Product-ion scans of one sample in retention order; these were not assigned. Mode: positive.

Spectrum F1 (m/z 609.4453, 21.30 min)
strong (>30%): 609.4523
medium (5-30%): 79.0534 121.0944 173.1307 217.1829 237.1843 258.1572 317.2126 379.3076 474.0106 528.3714 535.4424 591.4488 592.4495
weak (<5%): 95.0814 107.0850 158.1137 187.1480 209.1306 313.1998 339.2506 553.3784

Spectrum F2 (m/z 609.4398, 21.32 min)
strong (>30%): 69.0672 95.0819 149.1398 185.1254 213.1842 271.2293 300.2194 313.1899 393.2934 442.2915 448.3634 479.4377 483.3582 515.3431 517.3853 518.4199 591.3867 591.4384 592.4144

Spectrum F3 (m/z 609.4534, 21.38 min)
strong (>30%): 609.4473
medium (5-30%): 119.0738 208.2327 260.1782 379.2933 395.3612 402.3096 469.1338 499.4054 501.3621 517.4147 592.4462
weak (<5%): 149.1253 193.1810 213.1532 559.3806

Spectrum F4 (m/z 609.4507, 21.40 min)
strong (>30%): 609.4518
medium (5-30%): 67.0562 109.0997 123.1159 133.1029 143.0827 177.1770 221.1960 267.1851 339.7053 367.2591 468.3757 517.4034 535.3958 539.4324 591.4568

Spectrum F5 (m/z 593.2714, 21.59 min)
strong (>30%): 135.0845 201.1844 298.1697 534.2623

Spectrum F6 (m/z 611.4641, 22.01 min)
strong (>30%): 611.4681
medium (5-30%): 145.0909 215.1679 239.1590 241.1937 257.1863 259.1983 261.2247 333.2417 335.2612 336.2670 395.3090 519.4133 593.4579 593.5230
weak (<5%): 527.4424

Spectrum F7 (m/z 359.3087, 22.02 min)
strong (>30%): 71.0852 81.0701 85.1012 95.0862 97.1014 109.1010
medium (5-30%): 57.0713 67.0529 69.0690 72.0887 83.0860 89.0581 96.0923 99.1152 110.1024 111.1172 113.1310 123.1190 137.1309 267.2708 285.2743 341.3045

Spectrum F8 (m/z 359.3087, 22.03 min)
strong (>30%): 71.0852 81.0700 83.0860 85.1003 95.0852 97.1014 109.1013 267.2674
medium (5-30%): 67.0543 69.0690 72.0876 75.0444 96.0904 99.1151 111.1176 123.1148 124.1189 125.1350 137.1314 285.2724 286.3021 341.3098

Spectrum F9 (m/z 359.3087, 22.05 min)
strong (>30%): 71.0850 81.0697 83.0861 85.1006 95.0858 97.1006 109.1000
medium (5-30%): 57.0687 67.0526 69.0705 72.0883 86.1014 99.1162 111.1165 113.1302 123.1181 137.1368 165.1641 267.2684 285.2771 341.3076 342.3137

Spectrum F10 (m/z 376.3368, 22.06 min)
strong (>30%): 71.0850 81.0692 83.0845 85.1014 95.0857 97.1015 99.1162 109.1008 111.1159 123.1155 267.2692 341.3038 342.3060
medium (5-30%): 67.0556 69.0681 113.1318 125.1314 137.1297 268.2664 285.2758 302.1837 303.2878

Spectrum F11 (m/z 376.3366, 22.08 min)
strong (>30%): 71.0857 81.0698 83.0844 85.1005 95.0855 97.1019 109.0997 111.1152 123.1153 267.2691 285.2780 341.3008 342.3143
medium (5-30%): 67.0548 69.0689 99.1155 113.1315 137.1305 151.1466 286.2716 302.1832 303.2827

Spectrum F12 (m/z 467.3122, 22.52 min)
strong (>30%): 391.2578 407.2561
medium (5-30%): 69.0697 109.0985 111.1167 173.0998 283.1394 295.1288 323.1600 325.1774 339.1996 351.2043 351.2607 365.2183 392.2735 393.2439 408.2682 409.2711 450.3112
weak (<5%): 178.1371 311.1637 325.2182

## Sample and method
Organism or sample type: Eremophila virens
Instrument: micrOTOF-Q II
Setting: eremean
Phylogenetic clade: h14
Material: leaf extract
Project: Plant tribe Myoporeae: 291 species and subspecies
